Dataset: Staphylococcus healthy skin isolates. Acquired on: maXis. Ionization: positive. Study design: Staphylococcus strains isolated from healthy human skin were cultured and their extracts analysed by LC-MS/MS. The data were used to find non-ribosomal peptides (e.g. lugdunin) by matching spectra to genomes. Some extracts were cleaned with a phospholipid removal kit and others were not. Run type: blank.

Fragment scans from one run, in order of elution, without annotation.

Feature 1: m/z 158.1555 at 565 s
158.1532 100
130.0796 12

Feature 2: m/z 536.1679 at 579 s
536.1632 62
522.1580 16
521.1328 15
520.1398 43
519.1449 49
504.1019 43
503.1039 42
415.0320 28
301.0594 18
300.0722 43
299.0627 100
282.2765 70
167.0565 27
167.0385 17

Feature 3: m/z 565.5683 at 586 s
565.5735 100
371.1075 7
346.8071 9
327.3282 14
311.3118 15
310.3106 58
309.3304 28
300.2920 15
299.3028 19
293.1741 7
283.2897 19
282.2823 63
281.2943 13
111.1170 7

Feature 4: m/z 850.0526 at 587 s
850.0419 68
808.0024 100
807.9531 37
693.9974 18
554.2739 20
543.9784 19
447.0869 21
446.1399 17
374.0816 17
371.1029 26
371.0798 26
359.0284 23
343.0286 17
299.0579 31

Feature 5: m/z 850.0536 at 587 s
850.0571 62
846.7173 22
809.0060 29
808.0051 100
765.9227 23
675.9839 23
445.0236 40
429.0847 25
371.1078 25
356.0810 25
298.9105 22
298.0872 24
266.2570 28
225.0628 30

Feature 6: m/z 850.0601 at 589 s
809.0333 30
808.9949 24
808.0142 100
675.9985 50
600.2701 18
583.9562 17
471.9484 21
447.1214 17
371.1292 32
371.1050 29
353.2322 18
342.9589 21
269.9576 18
236.9633 20

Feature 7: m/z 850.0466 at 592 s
850.0491 40
808.9999 38
808.0030 100
527.1569 14
520.1285 11
447.1269 12
446.1224 15
389.9615 13
367.0473 12
355.0677 16
339.9378 11
299.9332 16
283.0341 14
221.1081 15

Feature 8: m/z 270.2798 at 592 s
270.2831 100
224.1174 10
191.1054 12

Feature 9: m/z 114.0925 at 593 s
114.0920 100
112.0771 19

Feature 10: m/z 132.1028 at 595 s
132.1044 100
121.9360 17
103.9535 19

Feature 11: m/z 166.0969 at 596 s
166.1005 100
148.0578 8
124.0868 34
124.0464 10

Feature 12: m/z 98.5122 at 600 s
97.0078 21
92.9438 20
88.0035 13
87.0025 100
77.9985 15

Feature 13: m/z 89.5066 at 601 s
87.0048 100
85.9938 12
85.0066 18
77.9958 16
